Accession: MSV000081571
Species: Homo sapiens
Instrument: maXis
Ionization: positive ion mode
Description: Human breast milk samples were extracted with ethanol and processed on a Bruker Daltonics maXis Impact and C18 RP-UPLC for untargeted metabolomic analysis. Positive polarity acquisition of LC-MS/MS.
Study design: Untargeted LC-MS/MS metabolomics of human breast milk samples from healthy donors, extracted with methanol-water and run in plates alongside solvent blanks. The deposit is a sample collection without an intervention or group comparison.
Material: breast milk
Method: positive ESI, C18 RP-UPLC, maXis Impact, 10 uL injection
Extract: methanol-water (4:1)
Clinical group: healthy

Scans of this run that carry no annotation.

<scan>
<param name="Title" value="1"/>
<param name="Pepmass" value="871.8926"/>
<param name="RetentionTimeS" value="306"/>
<MZ>226.119 183.149 211.144 323.172 115.087 226.154 110.070 136.075 198.123 245.127 354.173 169.133 227.113 340.184 233.130 86.097 129.101 181.096 344.196 436.257 261.122 437.220 624.365 217.133 212.144 282.178 677.394 197.128</MZ>
<rel_int>1.000 0.467 0.340 0.216 0.196 0.183 0.169 0.168 0.163 0.161 0.160 0.153 0.149 0.144 0.133 0.130 0.115 0.114 0.113 0.113 0.112 0.110 0.106 0.104 0.103 0.098 0.093 0.091</rel_int>
</scan>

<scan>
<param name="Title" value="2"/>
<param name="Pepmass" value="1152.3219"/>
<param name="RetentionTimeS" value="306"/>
<MZ>226.119 183.151 436.258 211.144 169.132 198.123 862.474 323.171 408.262 598.302 260.107 268.166 473.239 339.202 169.098 227.120 624.369 203.122 197.128 453.250 354.181 231.117 340.165 410.242 318.156 101.071 697.363 578.290</MZ>
<rel_int>1.000 0.441 0.339 0.317 0.219 0.198 0.177 0.172 0.169 0.160 0.157 0.156 0.139 0.138 0.137 0.137 0.135 0.131 0.128 0.124 0.124 0.122 0.120 0.120 0.119 0.118 0.118 0.117</rel_int>
</scan>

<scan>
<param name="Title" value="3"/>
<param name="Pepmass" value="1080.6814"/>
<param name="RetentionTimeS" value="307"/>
<MZ>226.118 211.143 183.151 436.255 203.121 624.369 323.173 507.222 511.289 327.163 115.086 598.305 408.261 862.478 243.148 354.177 309.154 280.166 212.146 227.124 572.329 184.151 453.250 198.122 697.368 282.179 1060.608 1059.611</MZ>
<rel_int>1.000 0.530 0.393 0.387 0.287 0.252 0.239 0.237 0.219 0.216 0.215 0.208 0.204 0.196 0.191 0.182 0.179 0.175 0.172 0.166 0.142 0.141 0.141 0.133 0.130 0.126 0.125 0.123</rel_int>
</scan>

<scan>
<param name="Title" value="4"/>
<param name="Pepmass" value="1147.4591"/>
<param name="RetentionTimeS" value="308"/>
<MZ>226.119 203.122 183.150 436.256 211.144 624.370 323.173 197.128 470.242 598.304 1059.621 155.118 511.288 1143.651 231.116 1144.638 198.124 327.166 309.157 946.536 1060.629 862.482 905.482 453.243 438.306 836.524 310.215 339.203</MZ>
<rel_int>1.000 0.536 0.506 0.443 0.442 0.354 0.338 0.318 0.292 0.273 0.258 0.250 0.247 0.215 0.207 0.203 0.193 0.193 0.186 0.183 0.180 0.170 0.170 0.170 0.166 0.163 0.161 0.159</rel_int>
</scan>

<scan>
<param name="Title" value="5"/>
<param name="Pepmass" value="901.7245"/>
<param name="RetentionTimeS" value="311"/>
<MZ>226.118 183.150 203.122 211.142 110.071 354.179 198.125 323.173 624.371 205.118 197.127 169.131 226.158 245.130 340.165 507.225 511.286 453.237 280.170 155.116 136.078 339.198 533.312 812.448 340.199 509.304 436.265 309.158</MZ>
<rel_int>1.000 0.666 0.461 0.428 0.398 0.368 0.316 0.302 0.298 0.229 0.220 0.218 0.208 0.204 0.191 0.184 0.179 0.174 0.172 0.164 0.164 0.160 0.157 0.156 0.147 0.140 0.139 0.137</rel_int>
</scan>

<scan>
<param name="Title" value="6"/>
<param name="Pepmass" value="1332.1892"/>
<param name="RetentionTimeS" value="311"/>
<MZ>226.119 268.130 286.139 399.223 211.145 381.214 436.255 323.170 1143.654 511.289 327.165 269.132 183.147 226.159 598.308 1060.596 1059.616 507.225 422.232 625.376 624.374 440.252 862.476 227.121 197.128 470.241 185.090 371.228</MZ>
<rel_int>1.000 0.904 0.641 0.479 0.464 0.427 0.417 0.395 0.357 0.348 0.336 0.311 0.293 0.285 0.275 0.271 0.264 0.253 0.243 0.237 0.230 0.224 0.221 0.204 0.198 0.190 0.188 0.184</rel_int>
</scan>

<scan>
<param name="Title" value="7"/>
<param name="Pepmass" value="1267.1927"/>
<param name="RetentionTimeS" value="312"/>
<MZ>226.118 465.204 318.147 268.165 211.145 323.166 436.256 183.148 197.127 566.352 453.260 578.299 776.452 1168.602 410.238 824.471 501.243 169.097 309.158 276.132 712.395 584.308 198.123 671.895 825.470 261.122 339.202 473.230</MZ>
<rel_int>1.000 0.351 0.312 0.277 0.267 0.243 0.238 0.235 0.213 0.203 0.202 0.202 0.197 0.194 0.192 0.188 0.184 0.183 0.181 0.177 0.177 0.168 0.167 0.153 0.152 0.148 0.147 0.146</rel_int>
</scan>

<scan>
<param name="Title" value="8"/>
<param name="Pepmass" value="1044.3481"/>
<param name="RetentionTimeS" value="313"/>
<MZ>226.118 211.144 183.150 198.125 624.377 367.233 169.133 436.257 110.070 226.153 323.177 453.243 324.228 227.122 327.166 470.245 136.075 918.463 169.099 549.336 410.243 697.364 566.328 473.240 84.047 295.174 598.304 862.475</MZ>
<rel_int>1.000 0.421 0.355 0.261 0.248 0.205 0.178 0.173 0.158 0.150 0.135 0.133 0.126 0.119 0.117 0.117 0.116 0.116 0.110 0.109 0.109 0.108 0.107 0.106 0.106 0.106 0.104 0.104</rel_int>
</scan>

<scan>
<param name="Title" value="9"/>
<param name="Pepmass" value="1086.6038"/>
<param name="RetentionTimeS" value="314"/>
<MZ>226.119 183.149 268.129 286.140 436.252 211.145 381.213 323.173 399.223 511.288 624.368 470.242 354.176 453.243 371.230 697.368 169.134 598.303 507.220 327.165 226.156 198.125 862.474 437.257 339.204 625.368 309.155 110.072</MZ>
<rel_int>1.000 0.625 0.440 0.429 0.409 0.389 0.354 0.329 0.309 0.309 0.308 0.249 0.223 0.219 0.207 0.199 0.198 0.190 0.182 0.182 0.177 0.173 0.157 0.153 0.153 0.152 0.151 0.150</rel_int>
</scan>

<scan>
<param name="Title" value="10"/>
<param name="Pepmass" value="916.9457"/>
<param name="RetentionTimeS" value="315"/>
<MZ>226.118 183.149 211.143 354.175 323.172 217.133 339.201 507.230 624.372 198.122 226.152 327.167 598.308 640.374 280.166 511.280 436.255 453.237 197.127 721.422 227.119 663.411 257.121 626.369 697.365 740.365 410.237 437.261</MZ>
<rel_int>1.000 0.672 0.322 0.305 0.275 0.214 0.198 0.194 0.177 0.172 0.163 0.162 0.159 0.149 0.136 0.133 0.128 0.127 0.123 0.119 0.117 0.115 0.114 0.113 0.113 0.113 0.112 0.112</rel_int>
</scan>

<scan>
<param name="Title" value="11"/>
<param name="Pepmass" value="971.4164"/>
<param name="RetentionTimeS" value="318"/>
<MZ>226.118 354.180 211.145 183.150 436.257 198.123 327.164 280.167 598.310 323.181 325.184 282.181 697.368 511.288 243.143 197.132 205.116 324.224 181.104 184.153 310.213 233.132 226.152 209.091 203.121 116.091 136.074 340.169</MZ>
<rel_int>1.000 0.431 0.420 0.417 0.362 0.249 0.246 0.243 0.226 0.212 0.196 0.195 0.190 0.188 0.187 0.184 0.172 0.171 0.170 0.164 0.162 0.162 0.161 0.160 0.159 0.157 0.156 0.149</rel_int>
</scan>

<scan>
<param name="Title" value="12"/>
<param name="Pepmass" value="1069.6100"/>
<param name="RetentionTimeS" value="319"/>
<MZ>226.119 183.151 211.144 436.254 624.378 323.171 327.167 776.453 169.135 598.301 354.178 453.250 862.477 339.199 511.293 115.088 340.163 324.234 227.120 226.153 198.124 946.530 280.162 507.230 425.249 242.148 697.372 566.331</MZ>
<rel_int>1.000 0.451 0.393 0.326 0.261 0.212 0.209 0.206 0.193 0.185 0.179 0.170 0.168 0.167 0.158 0.155 0.153 0.150 0.148 0.146 0.143 0.141 0.140 0.139 0.138 0.132 0.128 0.128</rel_int>
</scan>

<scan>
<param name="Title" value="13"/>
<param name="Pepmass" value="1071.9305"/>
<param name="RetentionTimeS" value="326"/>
<MZ>226.121 436.252 211.144 323.172 183.151 598.302 511.289 197.126 327.173 354.178 697.363 604.346 507.227 233.129 212.147 280.167 625.362 408.259 1060.618 1016.078 444.231 862.469 661.367 268.166 578.297 252.112 438.258 566.330</MZ>
<rel_int>1.000 0.521 0.502 0.478 0.456 0.355 0.323 0.292 0.291 0.279 0.275 0.270 0.256 0.255 0.242 0.229 0.214 0.208 0.207 0.205 0.191 0.188 0.177 0.173 0.173 0.169 0.169 0.168</rel_int>
</scan>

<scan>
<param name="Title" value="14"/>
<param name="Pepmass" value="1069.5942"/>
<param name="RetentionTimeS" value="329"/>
<MZ>226.119 624.369 436.255 211.144 183.149 226.156 282.185 922.484 323.171 245.129 252.111 342.185 640.381 511.287 340.165 197.129 566.336 169.133 505.313 327.162 354.173 553.312 729.413 788.407 565.315 598.291 598.325 677.375</MZ>
<rel_int>1.000 0.404 0.354 0.266 0.250 0.214 0.207 0.198 0.193 0.186 0.180 0.178 0.173 0.170 0.162 0.160 0.159 0.157 0.155 0.151 0.144 0.144 0.137 0.136 0.135 0.133 0.130 0.127</rel_int>
</scan>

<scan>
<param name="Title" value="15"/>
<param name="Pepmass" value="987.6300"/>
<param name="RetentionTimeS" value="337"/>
<MZ>226.120 323.171 183.151 507.224 211.146 624.372 110.069 280.169 198.123 212.144 396.226 436.257 729.408 217.132 697.364 598.300 903.024 245.132 640.374 388.165 448.233 309.158 753.448 233.138 414.256 184.151 240.097 268.164</MZ>
<rel_int>1.000 0.406 0.365 0.295 0.263 0.250 0.218 0.203 0.189 0.183 0.170 0.169 0.162 0.160 0.157 0.155 0.144 0.142 0.141 0.140 0.139 0.134 0.130 0.123 0.117 0.113 0.110 0.109</rel_int>
</scan>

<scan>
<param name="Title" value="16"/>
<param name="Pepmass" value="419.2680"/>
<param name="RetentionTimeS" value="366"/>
<MZ>265.131 247.120 283.142 229.112 266.135 419.270 211.100 401.258 281.052</MZ>
<rel_int>1.000 0.460 0.163 0.128 0.084 0.060 0.053 0.032 0.030</rel_int>
</scan>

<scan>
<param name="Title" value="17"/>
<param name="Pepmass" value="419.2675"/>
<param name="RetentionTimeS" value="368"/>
<MZ>265.133 247.122 283.144 229.107 248.124 266.135 211.099 149.010 267.144 337.063 419.272 222.032 139.003 163.982 383.154 169.004 341.063 337.197 378.912 136.921 173.956 212.100 181.031</MZ>
<rel_int>1.000 0.415 0.193 0.135 0.090 0.085 0.073 0.072 0.060 0.052 0.047 0.039 0.037 0.036 0.035 0.033 0.033 0.033 0.032 0.032 0.031 0.031 0.030</rel_int>
</scan>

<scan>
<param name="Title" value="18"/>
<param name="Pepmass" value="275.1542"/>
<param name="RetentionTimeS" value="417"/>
<MZ>275.153 257.142 239.134 240.136 258.147 165.006 179.062 84.961 137.086 95.023 233.115 94.986 190.075 195.098 207.094 149.114 128.991 165.055 187.068 151.029 137.004 241.170 183.070 203.131 167.016 160.992 260.124 149.034</MZ>
<rel_int>1.000 0.260 0.145 0.051 0.029 0.026 0.024 0.021 0.020 0.018 0.017 0.017 0.016 0.016 0.016 0.016 0.015 0.015 0.015 0.015 0.014 0.014 0.013 0.013 0.012 0.012 0.012 0.012</rel_int>
</scan>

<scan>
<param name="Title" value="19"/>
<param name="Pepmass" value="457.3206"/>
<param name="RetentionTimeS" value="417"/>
<MZ>275.153 293.164 257.142 276.157 239.132 294.165 277.186 311.177</MZ>
<rel_int>1.000 0.588 0.275 0.172 0.144 0.077 0.072 0.069</rel_int>
</scan>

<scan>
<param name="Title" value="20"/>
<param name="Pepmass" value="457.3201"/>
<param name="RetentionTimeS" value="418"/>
<MZ>275.154 293.163 257.142 239.134 276.155 311.171 294.169 258.147 277.190</MZ>
<rel_int>1.000 0.588 0.279 0.116 0.113 0.060 0.052 0.039 0.035</rel_int>
</scan>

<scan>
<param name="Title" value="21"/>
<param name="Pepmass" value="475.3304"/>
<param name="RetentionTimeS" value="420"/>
<MZ>275.155 293.160 257.146 239.131 276.166 275.338 363.166 325.822 293.118 241.172 279.245 173.010 267.139 215.018 93.068 319.193 291.152 405.163 388.097</MZ>
<rel_int>1.000 0.541 0.395 0.182 0.163 0.102 0.075 0.068 0.067 0.060 0.058 0.054 0.053 0.052 0.050 0.050 0.048 0.048 0.045</rel_int>
</scan>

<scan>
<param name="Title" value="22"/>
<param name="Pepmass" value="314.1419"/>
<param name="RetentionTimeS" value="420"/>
<MZ>275.152 293.165 257.144 294.167 149.061 174.991 276.155 105.035 239.131 269.091 165.012 195.016 220.174 311.177 142.995 179.056 207.049 161.015 150.965 291.135 116.997 164.987 252.074 270.117 123.082 127.006 176.987 149.004</MZ>
<rel_int>1.000 0.681 0.277 0.158 0.154 0.140 0.138 0.136 0.104 0.103 0.086 0.081 0.078 0.076 0.074 0.073 0.073 0.073 0.072 0.068 0.066 0.064 0.063 0.061 0.058 0.058 0.056 0.055</rel_int>
</scan>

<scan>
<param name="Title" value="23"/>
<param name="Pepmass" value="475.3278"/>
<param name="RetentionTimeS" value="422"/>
<MZ>275.152 293.162 239.129 276.159 257.144 311.175 294.168 240.137 342.012 318.987 290.135 353.364 161.058 306.303 141.164 321.048 468.843 145.046 105.074 258.154 245.150 316.172 394.225 255.038 172.952 278.144 330.165 458.537</MZ>
<rel_int>1.000 0.690 0.265 0.242 0.205 0.204 0.104 0.076 0.069 0.066 0.066 0.062 0.062 0.058 0.054 0.052 0.052 0.052 0.051 0.051 0.050 0.050 0.050 0.048 0.048 0.048 0.048 0.048</rel_int>
</scan>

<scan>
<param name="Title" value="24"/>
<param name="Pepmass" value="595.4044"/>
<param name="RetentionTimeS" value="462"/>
<MZ>335.190 317.180 336.190 318.183 301.200 353.195</MZ>
<rel_int>1.000 0.628 0.222 0.122 0.045 0.032</rel_int>
</scan>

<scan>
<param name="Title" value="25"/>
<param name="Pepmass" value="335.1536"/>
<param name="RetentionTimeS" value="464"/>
<MZ>317.178 178.980 165.009 166.996 227.094 176.988 318.189 161.013 182.996 154.963 227.050 333.144 146.996 189.009 170.998 177.018 149.011 235.089 157.014 241.050 159.011 169.001 198.019 168.980 207.053 251.036 102.949 155.987</MZ>
<rel_int>1.000 0.140 0.139 0.135 0.127 0.125 0.125 0.124 0.122 0.121 0.115 0.114 0.107 0.105 0.100 0.100 0.098 0.098 0.096 0.096 0.095 0.094 0.091 0.086 0.086 0.083 0.082 0.081</rel_int>
</scan>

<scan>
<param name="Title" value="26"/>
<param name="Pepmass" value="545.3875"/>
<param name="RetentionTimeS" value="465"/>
<MZ>335.190 317.178 318.184 336.188 353.197 184.072</MZ>
<rel_int>1.000 0.770 0.126 0.110 0.048 0.040</rel_int>
</scan>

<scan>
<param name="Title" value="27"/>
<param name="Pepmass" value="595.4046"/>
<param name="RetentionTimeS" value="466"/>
<MZ>335.188 317.181 336.189 318.186 301.207 319.159</MZ>
<rel_int>1.000 0.540 0.166 0.157 0.073 0.033</rel_int>
</scan>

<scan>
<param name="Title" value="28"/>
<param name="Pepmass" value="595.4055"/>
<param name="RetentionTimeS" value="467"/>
<MZ>335.192 317.181 336.194 318.183 337.189 353.207 319.184 339.195 377.121 178.971 303.182 392.097 195.112 339.226 506.360 448.097 336.125 309.141 204.988 322.212 593.467</MZ>
<rel_int>1.000 0.563 0.169 0.092 0.063 0.054 0.050 0.039 0.039 0.038 0.038 0.036 0.035 0.034 0.034 0.033 0.032 0.031 0.031 0.031 0.030</rel_int>
</scan>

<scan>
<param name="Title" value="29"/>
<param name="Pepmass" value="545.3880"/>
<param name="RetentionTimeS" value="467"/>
<MZ>335.191 317.182 336.198 318.188 353.198 319.182 337.203 528.477 370.844 321.205 413.323 162.945 317.007 274.024 112.992 527.061 476.100 354.202 502.315 249.041 332.928 377.236 405.262 278.085 301.152 525.092 264.089 266.072</MZ>
<rel_int>1.000 0.969 0.188 0.125 0.098 0.064 0.060 0.054 0.050 0.047 0.047 0.044 0.044 0.044 0.043 0.041 0.040 0.039 0.039 0.038 0.038 0.038 0.038 0.037 0.037 0.037 0.037 0.037</rel_int>
</scan>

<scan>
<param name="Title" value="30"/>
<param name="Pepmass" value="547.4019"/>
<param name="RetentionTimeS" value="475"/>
<MZ>311.190 329.202 293.175 312.191 331.212 330.203 542.121 221.054 149.001 173.992 420.811 502.234 221.143 199.047 250.003 545.380</MZ>
<rel_int>1.000 0.733 0.150 0.092 0.057 0.052 0.044 0.038 0.034 0.034 0.034 0.034 0.033 0.033 0.032 0.032</rel_int>
</scan>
